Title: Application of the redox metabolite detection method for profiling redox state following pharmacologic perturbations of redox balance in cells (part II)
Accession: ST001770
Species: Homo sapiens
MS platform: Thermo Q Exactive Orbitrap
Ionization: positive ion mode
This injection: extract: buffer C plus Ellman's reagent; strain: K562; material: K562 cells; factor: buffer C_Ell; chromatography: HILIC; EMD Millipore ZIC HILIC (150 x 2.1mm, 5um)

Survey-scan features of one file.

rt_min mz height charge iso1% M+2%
6.42 675.084 1.4e6 1 30 -
6.46 367.005 9.7e6 1 15 9
6.46 204.134 5.0e6 1 9 -
6.53 148.060 1.7e6 - - -
6.57 74.096 5.5e6 - - -
6.57 139.050 4.4e6 1 6 -
6.57 205.118 2.9e6 1 8 2
6.60 228.098 2.9e6 1 10 -
6.60 148.097 1.3e6 - - -
6.60 205.082 1.3e6 1 9 -
6.68 227.086 6.5e6 1 5 -
6.68 148.097 2.5e6 1 6 -
6.71 157.061 2.0e6 1 6 2
6.71 191.102 1.3e6 1 6 -
6.75 104.071 2.5e6 1 4 -
6.82 130.086 1.5e6 1 6 -
6.86 194.048 2.8e6 - - -
6.86 182.048 1.8e6 1 7 4
6.89 72.081 1.4e7 1 5 -
6.89 257.074 2.8e6 1 9 -
6.93 118.086 7.5e7 1 6 -
6.93 124.100 1.7e6 - - -
7.04 299.118 1.6e6 1 8 -
7.07 156.102 2.4e6 1 9 -
7.07 130.159 1.8e6 1 7 -
7.11 74.096 5.5e6 - - -
7.15 116.071 6.6e8 - - -
7.18 116.066 4.1e6 - - -
7.18 203.139 2.9e6 1 12 -
7.18 116.064 1.4e6 - - -
7.18 116.077 1.3e6 - - -
7.22 117.074 4.6e7 1 8 -
7.22 122.084 7.9e6 - - -
7.22 138.052 5.4e6 1 7 -
7.22 116.074 4.5e6 - - -
7.22 241.154 2.8e6 1 13 -
7.22 116.076 2.4e6 - - -
7.22 160.034 1.9e6 - - -
7.22 384.144 1.8e6 - - -
7.22 368.166 1.7e6 1 32 -
7.22 231.133 1.3e6 - - -
7.25 70.065 1.4e7 1 6 -
7.25 116.066 5.3e6 - - -
7.25 116.037 1.4e6 - - -
7.29 116.067 4.6e6 - - -
7.29 116.075 4.5e6 - - -
7.29 116.104 1.6e6 - - -
7.33 575.129 1.3e6 1 24 12
7.33 158.092 1.2e6 - - -
7.36 74.096 5.6e6 - - -
7.36 343.233 1.6e6 1 20 -
7.36 350.977 1.5e6 1 11 13
7.40 170.092 5.3e7 1 8 -
7.40 226.045 1.3e6 1 12 -
7.43 182.081 8.9e7 1 10 -
7.43 165.054 2.4e7 1 10 -
7.43 136.076 1.7e7 1 11 -
7.43 123.044 7.3e6 1 7 -
7.43 204.063 5.6e6 1 9 -
7.43 147.044 4.4e6 1 9 -
7.43 119.049 4.1e6 1 7 -
7.43 192.108 3.1e6 - - -
7.47 229.154 2.4e6 1 11 -
7.47 206.102 2.3e6 1 10 -
7.47 250.050 2.0e6 - - -
7.54 146.081 2.2e6 1 8 -
7.69 162.112 1.3e8 1 7 1
7.69 146.117 2.2e7 - - -
7.69 160.133 9.1e6 1 8 2
7.69 130.159 1.7e6 - - -
7.76 147.121 1.8e6 1 5 -
7.80 175.108 7.8e6 - - -
7.80 144.102 2.1e6 1 7 -
7.83 810.132 1.5e6 1 30 9
7.87 197.090 5.2e6 1 5 3
7.90 203.052 2.7e7 1 7 1
7.90 234.077 4.6e6 1 7 -
7.90 198.089 2.7e6 1 6 -
7.90 180.086 1.5e6 1 7 -
7.90 232.042 1.2e6 1 7 -
7.98 173.092 2.3e6 1 9 -
7.98 104.071 2.1e6 1 5 -
8.01 166.053 8.0e6 1 5 4
8.01 188.035 3.3e6 1 6 4
8.12 247.078 1.6e6 1 8 -
8.16 118.086 3.6e6 - - -
8.16 168.077 1.8e6 1 8 -
8.23 205.068 2.0e7 1 6 1
8.23 247.057 1.2e6 - - -
8.30 319.004 1.0e8 1 11 8
8.30 637.002 1.2e7 1 25 17
8.30 300.994 5.2e6 1 10 9
8.30 658.984 1.8e6 1 28 17
8.34 340.986 1.5e7 1 10 8
8.34 356.960 1.9e6 1 10 16
8.34 130.159 1.5e6 1 11 -
8.34 323.012 1.4e6 - - -
8.37 247.139 1.0e7 1 9 -
8.37 148.097 2.1e6 1 7 -
8.37 282.118 1.3e6 1 17 -
